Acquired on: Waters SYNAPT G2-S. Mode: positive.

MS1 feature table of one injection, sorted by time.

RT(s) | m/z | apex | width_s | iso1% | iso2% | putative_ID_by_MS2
758 | 171.149 | 2.7e3 | 265 | - | - |
770 | 845.718 | 3.4e3 | 72 | - | - |
774 | 790.689 | 4.0e3 | 48 | 53 | - | TG 46:3, C49H88O6 [M+NH4]+
774 | 467.204 | 3.3e3 | 23 | - | - |
778 | 816.704 | 2.3e3 | 48 | 65 | - |
787 | 752.673 | 5.4e3 | 45 | 52 | - |
787 | 738.657 | 4.1e3 | 45 | - | - |
787 | 615.496 | 4.0e3 | 57 | - | - |
787 | 764.673 | 3.7e3 | 48 | - | - | TG 44:2, C47H86O6 [M+NH4]+
787 | 577.517 | 3.6e3 | 96 | 38 | - |
787 | 369.351 | 3.0e3 | 48 | - | - |
787 | 575.502 | 2.9e3 | 48 | 39 | - |
787 | 846.718 | 2.8e3 | 65 | - | - |
787 | 599.501 | 2.6e3 | 73 | - | - |
787 | 829.686 | 2.6e3 | 45 | - | - |
787 | 589.481 | 2.5e3 | 52 | - | - |
787 | 603.532 | 2.3e3 | 35 | 39 | - |
790 | 103.956 | 6.1e3 | 254 | - | - |
790 | 785.623 | 3.8e3 | 101 | - | - |
790 | 832.237 | 3.8e3 | 133 | 85 | 70 |
790 | 842.720 | 3.3e3 | 37 | 66 | - |
790 | 773.622 | 3.1e3 | 96 | - | - |
790 | 144.982 | 3.1e3 | 254 | - | - |
790 | 105.954 | 2.8e3 | 73 | - | - |
790 | 736.642 | 2.6e3 | 33 | 58 | - |
790 | 778.688 | 2.4e3 | 37 | - | - |
790 | 729.596 | 2.3e3 | 37 | 50 | - |
790 | 617.510 | 2.3e3 | 61 | - | - |
794 | 769.629 | 7.6e3 | 40 | - | - |
794 | 371.162 | 6.1e3 | 17 | - | - |
794 | 799.638 | 4.5e3 | 60 | - | - |
794 | 811.639 | 4.1e3 | 93 | - | - |
794 | 841.686 | 3.5e3 | 20 | 36 | - |
794 | 796.647 | 3.2e3 | 37 | - | - |
794 | 689.571 | 3.0e3 | 33 | - | - |
794 | 827.670 | 2.8e3 | 230 | - | - |
794 | 838.658 | 2.3e3 | 33 | - | - |
794 | 413.265 | 2.3e3 | 57 | 35 | - |
798 | 226.951 | 1.0e4 | 25 | - | - |
798 | 230.140 | 9.0e3 | 17 | - | - |
